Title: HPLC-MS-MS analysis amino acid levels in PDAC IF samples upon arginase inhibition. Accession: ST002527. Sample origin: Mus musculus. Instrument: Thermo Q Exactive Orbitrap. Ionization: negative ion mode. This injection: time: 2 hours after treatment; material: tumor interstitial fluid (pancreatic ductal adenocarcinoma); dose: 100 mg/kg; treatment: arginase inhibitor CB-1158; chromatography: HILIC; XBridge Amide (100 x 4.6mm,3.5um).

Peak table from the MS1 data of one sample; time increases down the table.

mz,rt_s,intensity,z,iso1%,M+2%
318.7375,278,4.9e4,-,-,-
99.0451,278,2.7e4,-,-,-
119.0395,278,2.6e4,-,-,-
184.9274,278,2.2e4,-,-,-
256.9707,279,1.2e5,-,-,-
124.0017,279,6.7e4,-,-,-
129.0609,279,4.1e4,-,-,-
191.8583,279,4.1e4,-,-,-
258.9674,279,4.0e4,-,-,-
164.0355,279,2.7e4,-,-,-
101.0326,279,1.9e4,-,-,-
105.0458,281,1.3e5,-,-,-
374.2221,281,8.7e4,-,-,-
189.8615,281,5.3e4,-,-,-
171.8317,281,4.6e4,-,-,-
131.0601,281,4.0e4,-,-,-
94.0299,281,3.6e4,-,-,-
65.0163,281,3.0e4,-,-,-
376.2192,281,2.4e4,-,-,-
355.2243,281,2.4e4,-,-,-
303.0724,282,3.1e5,1,12,-
134.8653,282,1.8e5,-,-,-
487.3060,282,1.8e5,1,24,30
288.1566,282,1.5e5,-,-,-
401.2413,282,9.8e4,1,22,-
169.8341,282,9.1e4,-,-,-
142.0411,282,5.0e4,-,-,-
129.0508,282,4.0e4,-,-,-
201.8021,282,3.4e4,-,-,-
178.0512,282,2.4e4,-,-,-
158.8711,282,2.0e4,-,-,-
156.9380,282,1.9e4,-,-,-
136.8632,284,7.5e4,-,-,-
167.8370,284,6.9e4,-,-,-
136.8983,284,3.3e4,-,-,-
66.0114,284,2.6e4,-,-,-
129.0598,284,2.5e4,-,-,-
172.1062,284,2.1e4,-,-,-
87.0203,284,2.0e4,-,-,-
134.8889,287,4.3e4,-,-,-
210.9902,287,4.3e4,-,-,-
208.9755,287,3.6e4,-,-,-
372.2762,287,1.9e4,-,-,-
171.8745,288,3.0e4,-,-,-
122.0725,290,2.3e4,-,-,-
139.9757,290,2.0e4,-,-,-
352.9454,290,1.9e4,-,-,-
284.9923,291,5.9e4,-,-,-
150.0020,291,1.9e4,-,-,-
136.8987,293,6.0e4,-,-,-
119.0394,293,2.7e4,-,-,-
157.0057,295,2.5e4,-,-,-
209.9492,297,8.3e5,1,11,12
134.8906,297,6.7e4,-,-,-
187.0401,297,5.7e4,-,-,-
218.8766,297,3.2e4,-,-,-
132.9003,298,5.4e5,-,-,-
158.9121,298,2.6e5,-,-,-
243.8993,298,2.4e5,-,-,-
161.9137,298,1.2e5,-,-,-
245.8948,298,9.5e4,-,-,-
125.9002,298,9.4e4,-,-,-
263.0158,298,6.0e4,-,-,-
60.0198,298,5.0e4,-,-,-
156.9447,298,3.7e4,-,-,-
99.0199,298,2.5e4,-,-,-
116.9286,300,8.7e5,-,-,-
158.9392,300,6.8e5,-,-,-
160.9115,300,2.5e5,-,-,-
155.8658,300,1.1e5,-,-,-
225.9268,300,9.5e4,-,-,-
267.1966,300,8.7e4,-,-,-
138.8901,300,8.4e4,-,-,-
216.8805,300,5.2e4,-,-,-
308.9116,300,4.1e4,-,-,-
148.0617,300,2.6e4,-,-,-
236.9710,300,2.5e4,-,-,-
150.8897,300,2.4e4,-,-,-
150.9980,300,2.3e4,-,-,-
132.8680,301,2.8e5,-,-,-
143.9916,301,2.7e5,-,-,-
159.9655,301,2.5e5,-,-,-
164.9381,301,6.7e4,-,-,-
105.9604,301,5.8e4,-,-,-
263.8914,301,4.4e4,-,-,-
124.9841,301,4.3e4,-,-,-
62.9853,301,3.9e4,-,-,-
364.8437,301,3.1e4,-,-,-
337.8242,301,2.8e4,-,-,-
198.9078,301,2.7e4,-,-,-
204.9814,301,2.6e4,-,-,-
91.0303,303,3.9e5,-,-,-
92.0256,303,1.7e5,-,-,-
153.8687,303,1.7e5,-,-,-
63.9925,303,7.5e4,-,-,-
106.0410,303,6.7e4,-,-,-
141.0113,303,5.9e4,-,-,-
118.0412,303,5.3e4,-,-,-
61.0202,303,4.9e4,-,-,-
96.0092,303,4.7e4,-,-,-
